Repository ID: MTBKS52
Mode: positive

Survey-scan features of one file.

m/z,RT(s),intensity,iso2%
115.075,375,1.7e1,-
271.192,377,2.6e1,-
509.137,378,3.2e1,-
431.140,379,6.5e1,-
179.142,380,8.2e1,-
301.253,380,6.4e1,-
161.131,380,4.8e1,-
197.152,380,4.3e1,-
463.302,380,2.6e1,-
895.264,381,4.1e1,-
257.224,381,3.8e1,-
669.178,381,8.6e1,-
847.226,381,2.5e1,-
831.229,381,1.8e1,-
669.188,382,9.0e1,-
130.966,382,6.6e1,-
457.115,382,4.4e1,-
475.130,382,2.9e1,-
112.017,383,2.9e1,-
186.960,384,4.2e1,-
810.278,384,4.1e1,-
775.202,384,3.4e1,-
600.341,385,4.7e1,-
141.960,385,4.3e1,-
177.054,385,3.5e1,-
760.217,385,2.2e1,-
255.212,385,8.5e1,-
281.228,385,8.3e1,-
521.276,385,2.9e1,-
875.156,385,2.2e1,-
804.201,386,2.2e1,-
158.002,386,1.9e1,-
112.016,387,3.3e1,-
284.076,387,1.9e1,-
195.137,387,4.2e1,-
141.955,387,3.9e1,-
113.962,388,6.0e1,-
730.216,388,4.5e1,-
269.135,388,2.9e1,-
166.085,389,2.7e1,-
405.118,390,3.6e1,-
112.960,392,1.6e1,-
114.969,393,1.9e1,-
110.017,393,2.0e1,-
141.959,394,4.3e1,-
159.971,395,1.6e1,-
186.958,396,6.1e1,-
156.965,396,1.9e1,-
315.235,397,4.1e1,-
769.361,397,3.7e1,-
112.014,397,2.9e1,-
186.955,398,4.4e1,-
764.402,398,4.2e1,-
141.962,400,4.5e1,-
269.181,401,1.7e1,-
110.017,402,2.4e1,-
171.996,402,1.9e1,-
100.508,402,1.8e1,-
100.510,407,2.3e1,-
145.927,408,1.8e1,-
141.958,409,3.9e1,-
159.959,409,1.7e1,-
169.978,409,1.8e1,-
112.958,410,1.8e1,-
186.958,411,6.4e1,-
111.983,413,2.7e1,-
159.966,415,1.6e1,-
114.972,417,1.6e1,-
285.167,419,4.9e1,-
241.886,419,2.4e1,-
159.963,419,1.9e1,-
110.018,420,2.1e1,-
653.220,420,1.8e1,-
112.959,420,1.7e1,-
557.165,421,7.2e1,-
581.293,421,1.8e1,-
111.982,422,2.4e1,-
113.964,423,6.9e1,-
112.014,424,4.1e1,-
601.313,425,2.3e1,-
158.004,426,1.7e1,-
549.136,427,5.6e1,-
141.958,427,4.8e1,-
301.071,428,5.2e1,-
427.266,428,2.8e1,-
269.174,428,2.4e1,-
115.964,428,2.3e1,-
360.272,429,6.8e1,-
107.086,429,2.2e1,-
367.178,430,7.4e1,-
708.372,430,7.2e1,-
267.070,430,6.8e1,-
692.350,430,3.8e1,-
308.096,430,1.7e1,-
367.186,430,8.1e1,-
257.190,430,8.0e1,-
213.150,430,8.0e1,-
346.258,430,7.2e1,-
177.127,430,6.4e1,-
1091.506,430,5.9e1,-
159.116,430,5.8e1,-
235.170,430,5.8e1,-
487.342,430,5.5e1,-
585.410,430,4.2e1,-
622.436,430,2.1e1,-
595.283,430,2.0e1,-
311.220,431,5.6e1,-
196.143,431,5.5e1,-
384.146,431,4.3e1,-
133.097,431,3.9e1,-
766.287,431,2.5e1,-
150.134,431,2.0e1,-
720.361,431,1.9e1,-
361.282,431,1.6e1,-
558.168,432,2.8e1,-
268.063,432,1.7e1,-
331.083,433,5.5e1,-
498.131,433,3.2e1,-
297.222,433,5.8e1,-
603.281,433,2.9e1,-
599.306,433,2.0e1,-
315.231,434,3.7e1,-
675.225,435,2.8e1,-
112.957,436,1.9e1,-
111.987,436,2.7e1,-
145.929,436,1.8e1,-
141.959,439,5.1e1,-
169.976,439,2.0e1,-
115.962,440,2.0e1,-
110.016,442,2.6e1,-
449.252,443,1.6e1,-
111.981,443,2.7e1,-
115.967,444,2.1e1,-
473.138,444,6.5e1,-
100.508,445,2.3e1,-
139.986,445,2.0e1,-
396.226,445,8.8e1,-
473.130,445,5.7e1,-
141.958,446,3.8e1,-
127.038,446,2.8e1,-
112.961,447,1.9e1,-
110.019,449,2.7e1,-
169.981,449,2.3e1,-
112.015,450,4.0e1,-
241.887,450,2.0e1,-
184.983,450,1.6e1,-
143.958,451,1.6e1,-
112.956,452,1.7e1,-
238.064,452,7.2e1,-
211.134,452,4.8e1,-
285.067,452,4.5e1,-
279.095,452,2.6e1,-
283.062,453,5.8e1,-
376.297,455,1.7e1,-
362.292,456,5.9e1,-
401.208,456,3.5e1,-
135.116,456,7.0e1,-
596.290,456,5.9e1,-
696.388,456,5.3e1,-
661.485,456,4.9e1,-
883.475,456,4.9e1,-
167.144,456,4.6e1,-
308.087,456,3.8e1,-
736.377,456,3.5e1,-
1102.561,456,3.3e1,-
371.202,456,1.8e1,-
880.469,456,1.6e1,-
301.252,457,8.3e1,-
1044.645,457,8.1e1,-
369.200,457,7.9e1,-
710.400,457,6.4e1,-
699.426,457,6.1e1,-
1099.567,457,5.1e1,-
882.476,457,4.7e1,-
151.110,457,4.3e1,-
626.459,457,3.4e1,-
125.095,457,2.5e1,-
724.392,457,2.2e1,-
257.226,457,5.0e1,-
259.207,457,4.1e1,-
852.535,457,3.8e1,-
471.344,457,1.7e1,-
389.159,458,6.2e1,-
521.306,458,4.7e1,-
885.469,458,2.7e1,-
115.966,458,2.1e1,-
768.308,458,2.0e1,-
769.317,458,1.7e1,-
141.961,459,4.5e1,-
269.177,460,8.1e1,-
112.014,460,3.5e1,-
601.311,461,4.4e1,-
111.983,461,1.9e1,-
747.289,461,1.6e1,-
753.321,462,3.0e1,-
401.212,462,2.8e1,-
107.085,462,2.1e1,-
137.131,462,8.3e1,-
135.115,462,7.3e1,-
133.100,462,7.2e1,-
105.070,462,5.3e1,-
123.080,462,2.6e1,-
721.331,462,1.8e1,-
479.237,462,1.7e1,-
310.090,463,5.1e1,-
227.127,463,4.5e1,-
198.159,463,4.4e1,-
215.163,463,3.3e1,-
536.158,463,3.0e1,-
747.306,463,2.1e1,-
524.263,463,2.0e1,-
141.089,463,1.8e1,-
119.084,463,8.9e1,-
121.102,463,4.5e1,-
478.237,463,3.3e1,-
109.100,464,2.1e1,-
111.983,466,2.6e1,-
113.966,467,6.8e1,-
128.951,468,8.6e1,-
169.979,468,2.0e1,-
143.958,469,1.6e1,-
110.020,470,2.5e1,-
293.207,470,2.3e1,-
275.203,471,1.8e1,-
154.984,472,2.2e1,-
171.992,472,1.8e1,-
467.286,472,2.4e1,-
184.987,472,1.9e1,-
143.952,473,1.8e1,-
186.958,473,7.3e1,-
524.257,475,8.1e1,-
141.961,475,5.3e1,-
602.353,476,6.5e1,-
111.979,476,2.4e1,-
241.884,476,2.3e1,-
154.989,476,2.0e1,-
351.219,477,2.1e1,-
257.227,477,7.6e1,-
532.291,477,4.8e1,-
682.275,477,4.3e1,-
679.259,477,3.5e1,-
283.242,478,8.4e1,-
505.286,478,4.6e1,-
641.238,478,4.2e1,-
249.057,478,2.3e1,-
565.299,478,5.6e1,-
312.122,478,2.3e1,-
311.111,478,2.0e1,-
513.288,479,6.4e1,-
485.289,479,6.2e1,-
514.284,479,3.5e1,-
636.227,479,8.9e1,-
299.240,479,8.6e1,-
485.283,479,5.8e1,-
548.293,479,2.7e1,-
529.277,480,4.7e1,-
171.995,481,1.7e1,-
467.280,482,2.5e1,-
143.965,482,1.6e1,-
550.305,485,3.0e1,-
680.258,485,1.7e1,-
393.103,485,1.6e1,-
111.517,486,1.6e1,-
449.275,486,2.3e1,-
186.958,487,5.9e1,-
141.961,487,5.7e1,-
115.966,487,2.6e1,-
299.238,487,2.1e1,-
467.276,488,2.4e1,-
111.984,489,2.8e1,-
149.022,489,4.3e1,-
169.980,489,2.5e1,-
139.988,491,2.3e1,-
113.963,492,7.3e1,-
184.982,493,2.4e1,-
143.957,493,1.8e1,-
115.966,494,2.9e1,-
112.960,494,2.1e1,-
467.269,495,2.7e1,-
130.967,497,7.7e1,-
275.204,497,1.6e1,-
141.959,500,5.5e1,-
241.885,500,3.2e1,-
186.958,501,6.8e1,-
112.015,501,5.1e1,-
171.995,501,1.9e1,-
145.934,502,2.4e1,-
115.962,502,2.1e1,-
169.980,503,2.3e1,-
139.988,503,2.5e1,-
114.969,503,1.8e1,-
145.929,504,1.7e1,-
353.232,505,4.7e1,-
115.965,505,2.9e1,-
109.101,506,2.0e1,-
139.991,507,2.2e1,-
184.981,507,2.3e1,-
111.517,507,1.6e1,-
112.014,509,4.5e1,-
112.955,510,1.9e1,-
171.991,510,1.6e1,-
265.107,511,6.9e1,-
186.956,511,6.8e1,-
449.262,511,2.2e1,-
169.977,512,2.7e1,-
139.988,513,2.4e1,-
184.981,515,2.3e1,-
159.969,515,1.9e1,-
503.235,516,4.9e1,-
113.964,516,7.9e1,-
143.960,517,1.8e1,-
145.931,518,2.3e1,-
115.964,518,2.3e1,-
171.993,518,1.7e1,-
158.006,519,1.9e1,-
265.106,521,7.6e1,-
169.974,521,2.4e1,-
449.255,521,2.2e1,-
159.964,521,2.2e1,-
258.893,521,2.0e1,-
141.959,522,6.2e1,-
258.886,523,2.1e1,-
241.884,524,2.9e1,-
141.956,525,4.0e1,-
111.516,525,2.1e1,-
115.966,527,2.8e1,-
467.272,529,3.6e1,-
139.990,529,2.6e1,-
111.520,530,1.8e1,-
171.992,530,1.6e1,-
449.264,531,2.0e1,-
159.966,532,1.9e1,-
333.207,534,4.2e1,-
111.983,534,3.2e1,-
364.132,535,1.9e1,-
536.332,535,7.4e1,-
275.205,535,5.9e1,-
112.958,535,1.8e1,-
111.517,535,1.8e1,-
111.521,538,1.7e1,-
184.985,538,2.3e1,-
241.885,539,3.1e1,-
291.203,540,1.8e1,-
100.508,541,3.2e1,-
169.973,541,1.9e1,-
111.518,542,1.9e1,-
110.015,542,3.1e1,-
143.958,543,3.1e1,-
141.958,546,4.6e1,-
321.045,547,2.2e1,-
369.166,547,5.7e1,-
489.247,547,3.2e1,-
487.098,548,6.2e1,-
366.039,548,3.6e1,-
222.053,548,1.9e1,-
467.233,548,8.6e1,-
281.100,548,7.4e1,-
425.137,548,6.8e1,-
115.963,548,2.9e1,-
247.004,548,2.1e1,-
488.265,548,1.9e1,-
419.231,549,7.4e1,-
147.065,549,2.5e1,-
100.509,549,2.6e1,-
288.292,551,8.9e1,-
169.973,551,2.2e1,-
154.985,551,1.7e1,-
111.520,552,2.5e1,-
288.287,553,7.4e1,-
391.293,553,1.6e1,-
159.963,554,2.1e1,-
112.958,556,2.0e1,-
111.983,556,3.1e1,-
171.992,557,1.8e1,-
143.959,558,3.1e1,-
169.979,558,2.5e1,-
140.994,558,2.1e1,-
113.964,559,8.5e1,-
184.984,559,2.7e1,-
186.959,561,7.0e1,-
241.884,562,3.2e1,-
154.991,563,2.8e1,-
143.961,563,2.4e1,-
157.999,563,1.8e1,-
111.984,564,2.8e1,-
171.992,564,1.6e1,-
184.975,564,2.3e1,-
141.961,566,6.2e1,-
288.289,567,3.0e1,-
258.889,567,2.9e1,-
140.996,567,2.4e1,-
113.014,567,1.7e1,-
159.965,567,1.9e1,-
158.005,567,1.8e1,-
316.283,569,3.1e1,-
111.981,569,2.3e1,-
111.521,570,2.4e1,-
156.970,570,1.6e1,-
141.958,573,6.1e1,-
111.984,575,3.2e1,-
